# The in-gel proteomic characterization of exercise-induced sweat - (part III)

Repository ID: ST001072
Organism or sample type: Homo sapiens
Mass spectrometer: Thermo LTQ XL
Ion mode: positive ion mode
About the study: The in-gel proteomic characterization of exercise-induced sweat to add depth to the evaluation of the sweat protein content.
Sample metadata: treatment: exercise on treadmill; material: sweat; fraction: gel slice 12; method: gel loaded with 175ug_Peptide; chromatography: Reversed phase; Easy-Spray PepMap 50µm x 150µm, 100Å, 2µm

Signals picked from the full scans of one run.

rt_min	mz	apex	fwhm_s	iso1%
47.38	1064.356	8.3e3	57	-
47.38	1172.629	8.2e3	85	94
47.38	958.500	7.6e3	66	-
47.38	1053.540	7.5e3	76	-
47.54	1119.383	1.6e4	160	-
47.54	1395.227	1.1e4	113	-
47.54	1180.117	1.1e4	66	-
47.54	1168.112	1.1e4	103	-
47.54	1108.979	9.8e3	85	-
47.54	921.980	9.8e3	67	-
47.54	1139.909	9.7e3	85	-
47.54	1096.081	8.8e3	57	-
47.54	1020.032	7.8e3	85	-
47.54	576.241	7.1e3	115	-
47.54	405.177	6.5e3	85	-
47.71	1106.976	2.3e4	47	-
47.71	1118.180	2.0e4	141	-
47.71	1115.608	2.0e4	47	-
47.71	1201.875	1.7e4	142	-
47.71	1196.869	1.1e4	66	-
47.71	1121.779	9.8e3	86	-
47.71	1225.143	9.5e3	152	-
47.71	559.236	7.3e3	189	-
47.71	1330.444	6.6e3	143	-
47.86	401.240	3.1e4	47	-
47.86	1208.382	1.2e4	67	-
47.86	1148.096	8.1e3	66	-
47.86	393.298	7.5e3	66	-
47.86	1332.200	7.3e3	76	-
47.86	1389.718	6.7e3	95	-
48.02	1243.145	1.2e4	96	81
48.17	1396.724	7.7e3	134	-
48.17	971.524	6.6e3	66	-
48.17	999.540	6.3e3	77	-
48.33	1122.182	9.6e3	67	-
48.33	1106.775	8.8e3	114	-
48.33	1103.581	8.3e3	68	-
48.33	1224.892	6.5e3	106	-
48.49	1289.034	9.1e3	96	-
48.49	1070.816	8.1e3	57	-
48.49	1338.726	6.9e3	58	-
48.65	359.171	8.3e3	58	-
48.98	422.016	1.1e4	134	-
48.98	1101.568	7.0e3	67	-
50.63	1314.704	7.5e3	23	-
51.60	1112.584	1.1e4	17	-
51.70	1145.033	1.6e4	24	113
51.82	1159.048	2.4e4	25	79
51.82	663.007	1.5e4	61	20
52.35	356.070	6.4e3	112	-
52.72	1115.982	8.5e3	21	-
52.77	1116.383	8.3e3	6	-
53.28	427.246	1.6e4	20	26
53.48	1112.784	9.1e3	20	-
53.61	1244.960	1.2e4	17	284
53.89	1112.984	1.1e4	38	-
54.23	1116.383	7.6e3	5	-
54.45	1113.385	6.7e3	23	-
54.71	1521.074	1.0e4	14	-
54.75	1521.408	9.1e3	21	-
54.75	1520.739	8.7e3	22	54
54.81	418.996	6.8e3	53	-
55.12	1116.182	8.1e3	28	-
55.13	1112.784	1.2e4	28	-
55.37	393.298	9.2e3	31	-
55.40	1113.384	8.4e3	8	-
55.55	1112.582	1.0e4	25	-
55.55	1113.184	8.1e3	40	-
55.66	1515.408	1.2e4	9	-
55.98	376.900	7.3e3	19	-
56.04	1116.381	7.6e3	10	-
56.16	455.225	1.2e4	13	30
56.16	1113.183	9.1e3	16	-
56.41	351.232	7.5e3	17	-
56.44	427.246	2.3e4	15	25
56.44	422.290	1.3e4	15	29
56.44	369.243	1.1e4	40	23
56.50	1115.983	7.3e3	15	-
56.65	1116.182	7.6e3	37	-
56.83	429.261	2.0e5	34	25
56.83	353.248	1.8e5	29	24
56.83	424.306	9.6e4	25	19
56.83	371.259	7.5e4	25	14
56.83	389.269	4.8e4	32	23
56.83	487.220	1.9e4	30	25
56.83	445.227	1.7e4	32	-
56.83	433.233	1.5e4	24	-
56.83	514.239	1.2e4	30	-
56.83	503.185	1.2e4	32	-
56.83	443.188	9.9e3	25	-
56.83	463.237	9.3e3	34	-
56.83	519.157	9.1e3	32	-
56.83	425.178	8.7e3	24	-
56.83	493.200	6.5e3	34	-
56.98	435.235	1.6e4	23	-
57.08	1112.983	7.7e3	52	-
57.13	407.280	2.2e4	14	-
57.13	451.243	1.3e4	36	-
57.31	1116.584	6.4e3	38	-
57.63	351.262	1.7e4	10	16
57.63	373.244	1.1e4	10	-
57.75	391.210	1.2e4	19	-
57.84	668.460	2.7e4	22	-
57.84	686.471	1.5e4	22	-
57.99	1741.408	6.7e3	26	-
57.99	1345.249	6.6e3	52	-
58.14	455.225	1.9e4	31	-
58.14	353.230	1.7e4	56	-
58.14	555.241	1.3e4	27	-
58.14	351.215	1.1e4	53	-
58.14	383.259	1.1e4	27	-
58.14	369.225	1.0e4	39	-
58.14	364.270	9.6e3	44	-
58.29	387.253	2.2e4	48	-
58.29	369.243	1.9e4	44	-
58.29	351.232	1.5e4	53	-
58.44	372.262	1.3e4	35	-
58.44	832.310	7.4e3	35	35
58.44	355.284	6.8e3	44	-
58.58	376.271	2.2e5	44	-
58.58	376.234	3.2e4	35	-
59.20	845.524	1.3e5	39	-
59.20	757.471	1.2e5	29	-
59.20	889.550	3.1e4	39	-
59.20	933.577	6.6e3	39	35
59.36	669.418	6.8e4	30	-
59.36	625.392	6.7e4	30	-
59.36	713.445	4.7e4	39	35
59.36	581.366	4.6e4	39	-
59.36	537.339	2.2e4	39	-
59.36	661.450	6.4e3	39	-
59.53	859.539	8.9e3	30	-
59.53	653.387	7.2e3	49	-
59.69	419.316	7.4e3	78	22
60.02	441.298	1.9e4	57	28
60.79	381.280	3.6e4	42	18
60.79	395.260	6.6e3	42	18
61.05	1390.978	1.1e4	28	-
61.05	1390.727	9.4e3	38	105
61.05	1391.481	7.1e3	38	-
61.05	360.325	6.8e3	44	-
61.21	393.298	2.1e4	61	23
61.21	1116.383	1.8e4	56	-
61.21	1394.728	1.4e4	48	98
61.21	1394.476	8.6e3	50	254
61.21	551.258	7.7e3	67	-
61.21	1112.784	7.0e3	61	-
61.21	1398.726	6.5e3	54	148
61.38	779.369	1.6e4	64	38
61.38	1116.584	8.7e3	59	-
61.38	1116.784	8.1e3	62	-
61.38	991.522	8.1e3	62	64
61.38	1119.181	7.0e3	64	-
61.55	878.438	2.3e4	67	45
61.55	1116.183	2.0e4	56	-
61.55	1119.381	1.2e4	45	-
61.55	1113.183	1.1e4	50	-
61.55	1115.783	7.1e3	54	-
61.71	1119.581	1.0e4	62	-
61.80	1115.983	1.4e4	62	-
